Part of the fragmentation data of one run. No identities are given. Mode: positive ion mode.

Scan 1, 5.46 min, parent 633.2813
633.2751 999
320.1414 373
631.3448 350
631.4133 289
107.0846 196
227.1272 155
123.0841 154
373.2688 154
320.2589 151
193.1173 139
461.2859 139
211.0918 135
630.3906 135
305.1928 131
276.1160 129
217.1148 126
275.2000 122
531.3362 122
335.1758 120
183.1131 116
335.2123 113
305.1361 110
135.1148 108
303.1892 108
419.2369 108
194.1042 107
333.2026 107
377.2333 107
367.2216 104
381.2135 104
415.6839 104
466.8206 102
415.2461 99
477.2760 97
170.1001 96
337.1071 96

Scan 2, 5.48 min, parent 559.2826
557.3436 999
361.2331 662
556.2974 610
133.0677 605
243.0978 579
447.2737 547
251.1554 505
362.2033 505
557.3028 500
161.1010 442
227.1266 431
463.2827 431
556.3389 431
292.2035 415
337.1730 394
351.2174 394
225.0952 389
489.2755 389
303.1912 373
387.2262 373
446.2570 373
505.3135 368
541.3607 363
543.3327 352
319.1748 337
147.1182 331
251.0683 331
163.0807 326
503.3049 315
171.1010 310
516.8280 305
145.0981 294
353.2672 294
103.0578 289
279.2317 289
334.2000 289

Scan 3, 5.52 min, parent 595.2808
313.2748 999
283.0233 962
415.2229 870
593.3345 824
265.0071 575
409.2117 437
575.3138 405
163.1134 401
421.2196 401
176.9921 396
593.3988 387
239.2373 378
576.3223 373
233.0979 368
337.0987 364
477.2303 359
173.0981 336
295.1525 336
397.2385 336
277.1741 327
199.0712 313
337.2894 308
416.2239 308
255.8866 304
331.1854 304
357.0460 299
439.2311 290
407.2288 285
261.1397 281
314.2771 281
333.2443 281
66.0278 276
181.0849 276
236.1316 276
294.1575 276
139.1102 272

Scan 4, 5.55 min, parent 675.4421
673.3665 999
279.1806 709
173.0908 678
673.4151 579
197.1378 575
161.0948 569
187.1076 564
213.1711 533
637.4018 533
123.1226 528
109.1016 523
209.1018 518
167.1056 513
165.0902 507
351.2365 507
171.1016 497
477.3026 476
253.1502 471
405.2647 471
175.1431 466
145.1002 461
275.1720 461
448.2414 456
111.0770 440
137.1322 440
517.3221 440
159.1154 435
255.1348 435
365.2186 430
105.0717 424
197.0969 424
431.2560 414
672.4608 414
133.1019 409
217.0823 388
149.1291 383

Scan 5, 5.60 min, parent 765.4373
765.4386 999
459.2461 204
227.1278 188
351.2093 188
763.4218 188
437.2108 149
577.3365 146
353.2213 129
762.4210 118
189.1300 110
171.1059 107
379.1832 102
761.4377 102
460.2577 100
579.3342 100
247.0908 97
337.2420 95
135.0800 94
481.2851 93
205.1163 92
146.9831 87
211.0962 87
578.3373 86
159.1179 84
289.1315 84
309.1633 83
221.1208 80
355.1972 80
165.1567 78
245.1330 78
387.2119 76
722.4286 76
173.0968 75
199.1061 74
289.1874 74
133.1180 73

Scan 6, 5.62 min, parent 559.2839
345.2011 999
559.2798 716
267.1509 583
227.1302 579
556.3699 493
503.3014 489
183.0806 476
361.2296 476
557.2911 446
171.1056 416
149.0978 412
292.1961 412
417.2352 403
267.1721 390
279.2259 390
505.3107 386
107.0799 377
335.2146 369
346.2110 369
289.1477 365
489.2814 352
363.2158 347
401.2305 330
235.0798 326
123.0751 322
447.2678 322
279.1363 309
446.2826 309
557.3426 304
395.2018 296
331.1899 287
403.2360 287
541.3193 287
251.1783 279
359.2115 279
71.0197 274

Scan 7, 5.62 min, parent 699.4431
699.4399 999
697.4209 281
511.3330 156
135.1192 154
353.1683 126
319.1813 117
131.0861 116
155.1049 116
507.2962 114
543.3295 111
149.0968 108
331.1877 108
696.4095 105
205.1105 103
387.2327 103
119.0828 100
185.1006 100
510.3170 100
289.1334 98
227.1241 97
107.0504 92
431.2245 92
563.3873 90
695.4213 90
209.0795 89
133.1032 88
697.5084 88
511.2946 86
155.0677 84
213.1081 84
493.3261 84
313.1670 81
391.1986 81
565.3289 81
359.2148 80
419.2363 80

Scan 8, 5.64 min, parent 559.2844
345.2017 999
557.3431 600
227.1261 595
359.2200 522
191.1038 488
557.2969 454
349.1839 426
451.2719 421
341.2489 415
267.1490 409
419.2476 387
269.1296 382
219.0989 376
417.2224 376
107.0841 353
264.1594 353
346.1978 353
403.2435 353
489.2762 353
421.2451 348
261.1033 342
277.1791 342
291.1926 342
361.2302 342
263.1543 337
489.3115 337
203.1012 331
397.7460 331
150.0889 325
358.2129 325
248.0836 320
347.1856 320
109.1032 309
161.0653 309
197.0970 309
213.1673 309

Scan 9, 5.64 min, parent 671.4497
671.4467 999
147.1150 147
269.1414 140
153.0887 122
669.4252 114
449.3063 102
93.0728 94
227.1295 94
457.2582 92
223.1324 90
265.1610 86
299.1680 83
471.2963 83
485.3197 83
629.4048 82
173.1348 80
157.1019 79
367.2380 75
149.1338 70
275.1641 70
117.0702 69
387.2130 69
225.1646 68
347.2111 68
184.0829 67
638.4055 67
121.0993 66
279.2094 66
401.2310 65
481.2874 65
159.1122 64
83.9552 63
107.0859 62
220.1372 62
205.1388 61
511.3394 61

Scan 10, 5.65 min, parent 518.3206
459.2486 999
515.3179 798
184.0733 666
518.3163 555
107.0812 544
313.2715 513
333.2050 428
249.1465 417
109.0980 407
516.3491 396
305.1379 380
417.2652 349
166.1036 344
178.9444 344
421.2483 344
373.2431 338
167.0712 328
357.2013 322
95.0865 317
318.2216 317
359.2094 312
145.1051 301
204.0354 291
373.1852 291
403.3177 291
515.2905 291
126.1317 285
176.0619 280
272.1274 280
282.1377 280
284.1890 280
317.1761 280
111.0833 275
193.1576 275
512.9603 275
91.0579 270

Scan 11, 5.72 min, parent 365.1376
365.1388 999
105.0314 102
113.9649 93
235.2680 93
327.2314 93
105.0661 91
124.0413 91
299.1310 91
193.0943 87
91.0543 85
103.0558 85
237.1507 85
195.1501 84
211.1063 82
107.0484 80
363.2367 80
119.0907 78
163.0959 78
226.0958 78
256.9824 78
266.9044 78
165.0879 76
187.0031 76
305.1627 76
347.2189 76
67.9074 74
290.1810 74
294.2329 74
132.1014 73
151.0016 73
260.0294 71
309.7758 71
97.0650 69
129.0700 69
106.0324 67
144.0770 67

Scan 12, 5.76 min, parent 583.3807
581.3654 999
583.3735 917
227.1277 262
265.1261 166
245.1381 150
339.2649 147
519.3810 147
236.1412 145
249.1720 145
80.9758 143
427.2400 140
215.1478 138
165.0930 136
151.0432 133
441.2288 133
137.0984 131
192.1118 131
232.1187 131
365.1203 131
396.2410 131
397.2733 131
223.1305 126
338.2365 124
484.2656 124
249.1123 122
133.1044 119
237.1476 119
381.2602 119
397.1559 119
105.0702 117
152.0199 115
176.1123 115
259.1099 115
365.1570 115
171.0612 112
193.1220 112

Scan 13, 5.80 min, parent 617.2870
617.2867 999
615.3812 265
312.2410 242
333.2025 225
615.4207 223
249.1405 220
237.1475 211
615.3483 188
209.1215 185
251.1533 178
250.1490 176
614.3554 169
365.2328 166
163.1121 164
279.1577 162
401.2240 157
503.2927 157
205.7777 145
376.2948 145
217.1968 141
227.1765 141
236.1441 141
432.2826 138
343.2155 136
596.3901 136
297.7464 134
107.0840 131
125.0198 131
128.1228 131
132.0922 129
153.0880 129
560.3474 129
121.1076 127
134.1088 127
173.1009 127
297.2285 127

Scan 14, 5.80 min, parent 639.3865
639.3848 999
637.3846 191
225.1250 150
135.1207 145
249.1090 132
133.1020 129
157.0983 128
269.1420 128
183.1194 126
125.0992 123
596.3329 119
199.1110 118
145.0994 116
184.0693 116
159.0773 113
193.1550 113
579.3109 113
239.1729 110
599.3928 110
520.3494 106
636.3781 106
505.2970 103
223.1496 101
466.3039 100
63.8835 98
205.1193 98
279.1431 95
319.2177 95
119.0850 94
365.2264 91
637.4711 91
495.3380 90
151.1116 85
159.8538 85
160.9897 85
433.2783 85

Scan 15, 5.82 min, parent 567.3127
567.3163 999
565.3646 636
565.2975 391
379.2029 330
564.3577 263
357.2269 235
289.1804 233
211.0896 228
295.2206 221
207.0977 204
227.1254 195
438.2218 187
171.1034 176
563.3499 176
277.1769 173
385.2346 173
176.0884 145
437.2151 145
536.0171 142
480.4394 140
51.9697 138
223.8141 138
107.0797 135
147.1267 135
210.9733 130
181.1244 128
189.1315 128
325.2198 128
431.2413 128
505.3058 128
111.0848 126
193.0638 126
313.2081 126
83.0503 123
171.0739 123
53.9479 121

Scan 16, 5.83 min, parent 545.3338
543.3242 999
107.0891 961
205.0851 916
227.1253 901
415.2189 810
429.2599 727
171.1106 696
191.1345 689
183.1230 666
435.2757 613
403.2405 590
135.0855 568
447.2769 568
345.2002 552
437.2998 545
543.2858 537
355.2060 522
398.2209 522
153.0874 507
307.1831 492
193.0444 477
415.2540 477
300.2424 469
214.1125 454
125.0979 447
237.1131 431
273.1849 431
105.0689 424
507.3149 424
363.2060 416
143.0843 409
265.1528 409
252.7220 401
156.9979 394
273.1329 394
285.1420 394

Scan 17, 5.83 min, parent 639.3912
365.1371 999
366.1369 708
637.3871 705
105.0689 408
637.3535 307
173.1001 304
361.2250 300
159.0796 297
187.1471 294
339.1866 294
213.1229 264
255.1430 264
636.4428 264
349.2134 261
466.2920 248
165.0929 245
435.3226 245
201.1627 242
335.1876 222
437.2998 222
145.0980 219
131.0816 209
369.1690 209
249.1411 206
317.2217 206
279.1763 199
434.3316 199
121.0677 193
343.1804 193
130.9018 189
275.1484 189
179.0616 186
224.1027 186
275.1298 186
173.0721 183
307.2046 183

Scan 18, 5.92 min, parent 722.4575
184.0733 999
365.1365 640
381.1101 351
125.0004 291
105.0329 281
383.1081 256
722.4626 240
227.1247 197
719.4370 197
261.1430 187
185.0686 180
435.2342 178
719.4171 170
131.0824 166
133.0996 162
378.2299 162
213.1100 160
275.1549 154
719.4563 152
87.0294 148
247.1445 148
145.1027 142
91.0547 140
243.0293 137
377.2207 137
379.2466 137
353.3483 131
448.2289 127
219.1411 125
116.0461 119
125.0981 115
357.1338 115
366.1386 115
439.2253 115
151.0797 113
153.0958 113

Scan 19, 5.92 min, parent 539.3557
539.3529 999
163.0734 484
537.3534 330
409.3023 288
479.3196 223
523.3306 223
142.0860 220
121.1021 213
247.1730 213
131.0952 206
209.1213 196
157.0602 192
171.0999 189
239.0959 189
153.0931 185
157.1000 185
179.1068 185
211.0875 185
111.0791 182
289.1552 182
109.0783 175
175.1465 175
184.0721 175
228.1395 175
319.1980 175
128.0620 172
237.0796 172
302.0508 172
153.0316 168
351.2490 168
107.0877 165
453.2402 165
235.1976 161
462.2427 161
205.2132 158
215.1530 158

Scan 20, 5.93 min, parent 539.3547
539.3611 999
537.3477 290
537.2887 218
537.3607 161
157.0952 152
267.1291 142
163.1126 141
175.1188 139
207.1036 120
161.0908 113
211.0923 109
270.3134 107
135.1379 105
245.1703 104
279.1964 104
383.2353 104
76.0531 102
123.0797 102
295.2298 100
140.1185 98
189.1084 98
375.3156 98
105.0335 96
119.0517 96
135.1148 96
147.1157 96
261.1367 96
273.1409 96
445.2453 96
97.0650 94
100.9930 94
127.1077 94
266.2097 94
107.0855 92
109.1054 92
181.1272 91

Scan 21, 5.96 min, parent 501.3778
171.1032 999
227.1235 513
125.0951 468
389.2460 454
161.0933 391
107.0841 381
319.1522 336
222.1128 318
313.2662 313
314.2807 313
499.2992 309
486.3421 300
214.1132 295
167.1041 286
245.1411 282
149.0725 268
137.1286 259
175.0741 259
262.0996 259
150.0674 254
189.1149 254
214.1510 254
257.1598 254
302.0961 250
205.1650 245
481.3424 245
257.2453 236
121.8386 232
147.0963 232
253.2409 232
268.1730 232
498.3381 232
106.0714 227
253.1492 227
309.1462 227
467.3468 227

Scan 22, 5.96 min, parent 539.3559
539.3533 999
254.1499 327
145.0981 271
157.1007 243
536.3168 233
501.3446 230
155.1051 224
184.0697 215
537.3405 215
50.9185 193
437.2794 190
363.2114 184
182.1135 180
227.1676 180
335.7031 180
521.3406 177
123.1195 174
213.1062 171
491.3279 171
173.1320 168
194.1220 168
209.0800 168
223.1279 168
119.0882 165
193.1137 165
355.1939 165
114.9222 162
139.1128 162
127.1143 159
311.2651 159
217.1999 156
197.0465 152
295.2367 152
309.1847 152
361.2497 152
389.1730 149

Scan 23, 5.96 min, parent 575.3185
575.3173 999
391.2110 206
573.3109 206
247.1752 198
209.0814 191
345.1962 191
573.4124 179
331.1849 167
387.2137 158
393.2358 140
573.3626 140
393.2133 133
185.0801 123
312.2799 121
493.2516 121
541.3668 117
263.1588 115
175.0477 114
201.1036 114
171.1599 112
121.0628 110
125.0955 104
263.1286 104
151.1150 102
155.1126 102
169.0875 102
175.1083 102
141.0498 100
193.1153 100
305.2079 100
225.0118 98
297.1464 98
97.1010 96
186.1204 96
191.1075 96
192.0760 96

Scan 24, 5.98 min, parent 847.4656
847.4633 999
685.4075 190
429.1709 182
591.2260 163
845.4652 130
592.2346 98
231.1380 91
659.3671 88
505.2981 76
227.1269 66
347.0918 66
263.1232 64
318.2164 61
737.4780 61
405.1353 60
365.1391 59
808.0052 59
213.1307 58
507.3230 57
661.3722 57
335.1494 56
521.3177 56
173.1061 55
689.4180 53
193.1222 52
391.2087 52
184.0720 51
147.0785 50
583.3374 50
361.2437 49
216.1606 48
844.4898 48
443.2458 47
235.0849 46
531.3669 46
239.0469 45

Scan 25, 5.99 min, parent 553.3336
553.3359 999
551.3543 492
165.0926 478
551.3124 382
291.1906 311
263.2032 240
365.2306 238
171.1006 234
395.2261 211
535.3129 183
193.1216 181
393.2258 173
145.1004 171
409.2239 167
165.1295 158
217.1342 158
315.2032 158
125.0954 152
175.1069 150
163.1128 142
292.1951 133
207.0961 131
371.2371 125
345.2466 123
123.0804 121
265.1626 119
133.1035 117
125.9108 115
118.8998 113
161.1286 111
189.1356 111
57.0092 108
307.1517 108
493.2646 108
135.0831 106
146.1034 106

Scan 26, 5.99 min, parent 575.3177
575.3183 999
573.3956 260
573.3304 182
227.1294 163
387.2184 134
121.1003 126
331.1912 117
157.0979 113
389.2159 105
367.1393 103
386.0626 99
110.1089 96
200.1571 92
308.1224 91
337.1706 89
459.3148 89
315.1573 88
389.2517 88
375.1960 86
417.2600 86
190.1543 85
279.1650 85
305.2216 85
321.1945 85
447.2699 85
520.3329 85
267.1220 83
393.2310 83
171.0988 82
381.2406 82
189.0969 80
195.1139 80
277.1897 80
352.2205 80
372.1746 80
95.0827 79

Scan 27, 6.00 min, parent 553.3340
553.3384 999
551.3514 404
291.1954 320
165.0943 236
369.2233 236
393.2266 227
365.2307 193
227.1282 187
337.2826 170
551.3027 166
409.2258 160
387.2358 151
185.1287 149
293.2037 149
321.2445 135
398.2266 132
410.2230 132
133.0975 130
343.2412 128
152.1106 122
171.0995 122
539.3204 120
205.0216 118
519.8342 116
535.3232 116
394.2206 114
53.9625 112
180.8677 112
253.1902 112
142.0719 111
279.1532 111
292.1948 109
532.3314 109
93.0710 107
150.1062 105
309.2266 105

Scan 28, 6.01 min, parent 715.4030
455.3723 999
456.3746 524
713.4288 448
161.0981 434
171.0818 398
125.0955 384
175.0740 380
531.3653 366
373.1882 353
423.2434 330
712.4495 330
371.2229 325
531.3234 316
277.1765 312
333.2083 312
602.3228 307
451.3334 303
121.0994 298
305.8648 298
711.4202 298
514.2860 294
654.3893 294
523.3660 285
250.0359 280
346.2969 276
379.2360 276
131.0885 271
401.2389 271
147.1172 267
245.1422 267
683.4456 267
233.1195 262
426.2265 262
696.3654 262
139.0724 258
251.1219 258

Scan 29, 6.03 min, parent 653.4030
651.4125 999
184.0725 964
653.4007 957
165.1256 131
307.2001 121
125.0026 119
407.2997 111
172.0822 110
465.2979 110
635.3748 109
199.1070 107
203.1348 104
119.0821 98
451.3098 98
135.1139 96
591.4139 96
185.0793 91
227.1333 90
174.1438 89
379.2733 87
466.2985 87
211.1129 85
468.3127 85
149.1286 84
307.2540 84
209.1304 83
297.1900 82
619.3890 82
133.0998 81
149.0935 81
197.1319 81
241.1594 74
495.8474 74
291.1790 73
193.1085 71
228.1878 71

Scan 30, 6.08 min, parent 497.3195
497.3192 999
495.3256 86
171.1102 52
227.1793 50
301.1425 49
227.1296 47
135.1123 46
213.1127 46
133.1019 45
119.0841 43
298.6939 43
494.3413 43
321.2583 43
131.0861 41
477.3076 39
94.0519 38
313.7712 38
122.0668 37
256.1762 37
107.0380 36
175.1080 36
339.1985 36
461.3099 36
153.1349 35
287.2095 35
183.1385 34
219.1830 34
223.1213 33
226.1673 33
263.2359 33
180.1883 32
307.2362 32
353.2126 32
459.3426 32
211.0974 31
217.1890 31

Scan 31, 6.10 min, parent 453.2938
453.2922 999
451.3035 155
147.1219 61
210.1103 52
267.1675 52
123.0819 50
109.1020 48
409.2533 46
433.3402 46
451.3670 46
135.1147 45
264.2178 45
289.1707 45
314.1731 44
175.1424 44
343.2099 44
354.3435 44
395.2766 44
181.1245 43
135.1771 42
193.1523 42
219.2472 42
441.2343 42
385.9337 41
200.1064 40
439.3078 40
154.1283 39
218.1973 39
261.1560 39
167.0688 38
217.1059 38
246.1768 38
355.3324 38
391.1941 37

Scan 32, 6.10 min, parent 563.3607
563.3572 999
561.3372 156
560.3534 36
211.0959 31
367.2784 31
177.1138 31
547.3628 30
193.1176 30
267.1552 29
560.3322 29
267.1203 27
249.1083 25
191.1043 24
560.4274 23
506.3017 23
432.2289 22
505.3110 22
219.2119 21
442.3837 21
546.3485 21
217.0385 21
371.2582 21
125.0888 20
210.1221 20
483.3730 20
111.0876 20
231.1294 20
263.1735 19
345.2025 19
383.7880 19
386.2137 19
497.3327 19
81.8981 19
259.1674 19
302.2238 19
332.2469 19

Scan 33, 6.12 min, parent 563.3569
563.3568 999
561.3400 133
265.1380 42
249.1091 38
363.2154 38
547.3643 37
373.2396 32
419.2381 31
267.1518 31
506.3032 31
322.2110 28
225.1370 27
407.1852 27
291.1599 27
364.2087 26
445.2667 26
548.3623 26
199.1456 25
347.2128 25
191.1078 24
448.2739 23
247.1478 23
179.0297 22
211.0875 22
248.1622 22
504.1981 22
137.1007 21
189.1357 21
245.1478 21
560.3234 21
509.2878 21
111.0709 21
139.0729 21
177.1829 21
284.1055 21
119.0842 20

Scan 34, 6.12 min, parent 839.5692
839.5692 999
184.0686 75
837.5073 45
359.7167 37
497.3224 37
417.2437 33
465.3094 31
493.3309 31
545.3215 31
341.2031 28
237.1139 28
835.5309 27
226.9518 27
251.1093 27
320.1440 27
452.3394 27
293.1980 26
95.0808 25
319.1486 25
601.3859 25
679.4351 25
451.3545 25
191.1439 25
345.2393 25
469.2312 25
804.5286 25
163.1082 24
266.9986 24
411.2401 24
423.3025 24
469.2599 24
527.3740 24
159.0813 23
164.1923 23
422.7275 23
613.7378 23

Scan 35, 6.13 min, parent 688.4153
505.3518 999
184.0735 697
629.3454 690
688.4213 532
685.4257 515
686.4401 398
379.1536 374
146.9855 371
121.1027 354
169.0967 350
684.4224 343
393.2970 330
145.0693 309
483.3688 309
531.3676 309
630.3421 299
387.2436 292
684.4584 264
107.0814 261
291.1981 254
199.1147 251
351.1503 244
527.3420 240
239.1484 237
375.2315 237
532.3680 237
175.1108 230
619.4501 230
293.1424 223
465.2904 223
506.3516 223
631.3422 223
159.1144 216
153.0612 213
579.2344 213
177.1271 209

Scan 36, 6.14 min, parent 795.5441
795.5432 999
793.5073 28
793.4868 26
125.0948 25
538.3818 25
189.0832 25
791.4650 22
388.2671 22
792.4570 22
385.1372 21
537.3835 21
791.4236 20
147.1171 20
179.1016 20
791.5250 20
93.0710 19
241.1441 19
146.0684 19
393.2263 19
107.0546 18
198.1170 17
361.3857 17
453.3057 17
469.2716 17
469.3374 17
151.1141 17
119.0799 16
189.1657 16
217.1998 16
335.2004 16
539.3854 16
141.0663 16
435.3206 16
119.0517 16
191.1038 16
313.1509 16

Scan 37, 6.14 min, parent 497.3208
497.3185 999
495.3340 34
217.1412 18
159.1205 14
479.3782 14
494.3535 14
176.0700 14
177.1403 13
135.0824 12
188.1027 12
477.0545 12
120.0649 12
207.1209 12
201.1938 12
337.2779 12
109.0099 12
345.2097 12
495.2963 12
257.2279 11
133.0654 11
164.1158 11
255.2162 11
261.1107 11
311.2475 11
121.1000 11
255.1113 11
259.1601 11
481.3336 11
139.1151 10
233.1832 10
494.8183 10
74.0701 10
119.0473 10
245.1411 10
238.1162 10
339.0854 10

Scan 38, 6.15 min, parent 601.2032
601.2026 999
381.0945 285
233.0792 181
382.0992 74
599.3549 51
409.1327 50
105.0320 47
479.1640 44
109.0999 42
249.1405 42
249.1004 33
345.2308 33
463.2655 31
234.0786 29
467.3320 28
98.9846 27
260.0453 27
146.1083 26
205.1165 26
341.1354 26
173.1323 25
211.1120 25
231.1743 25
410.1238 25
123.0775 24
149.0632 24
224.2160 24
555.4393 24
163.0790 24
262.1178 24
357.2280 24
151.0676 23
179.0803 23
475.3014 23
99.0420 23
107.0878 23

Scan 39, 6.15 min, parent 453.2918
453.2914 999
451.2991 83
451.3429 49
161.1614 36
110.0338 34
334.1781 34
419.3042 33
186.0986 32
199.1568 32
225.1609 32
335.1676 32
155.1001 30
369.9758 30
75.9075 30
173.1353 30
177.1059 30
408.2573 30
161.0969 29
201.1628 29
281.1302 29
424.2621 29
442.2668 29
201.0753 28
207.1474 28
248.1308 28
249.2504 28
267.0993 28
336.2570 28
433.3253 28
252.1376 28
391.2218 28
395.2440 28
271.1963 27
371.2537 27

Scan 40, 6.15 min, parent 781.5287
781.5292 999
779.4432 136
779.5048 119
123.0813 116
779.4355 115
519.3355 108
308.2377 107
507.3031 98
582.3505 90
156.1023 85
421.2698 82
665.3290 82
777.4493 82
373.2841 77
129.0903 76
221.1188 75
482.3288 75
291.1879 74
107.0847 72
461.2774 72
621.2806 72
779.5544 72
337.1547 71
436.3607 71
487.3730 71
241.1508 70
481.3354 70
637.3273 70
355.2201 69
617.3098 69
212.0927 67
223.1156 67
473.2400 67
156.1197 66
203.1873 66
424.3195 66

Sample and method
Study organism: Homo sapiens
Mass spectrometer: maXis
Preparation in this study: Swabs of laptop surface extracted and analysed by LC-MS/MS on a Bruker maXis instrument.
Study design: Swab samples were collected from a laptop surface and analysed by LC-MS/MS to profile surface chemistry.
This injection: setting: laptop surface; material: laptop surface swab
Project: laptop v3
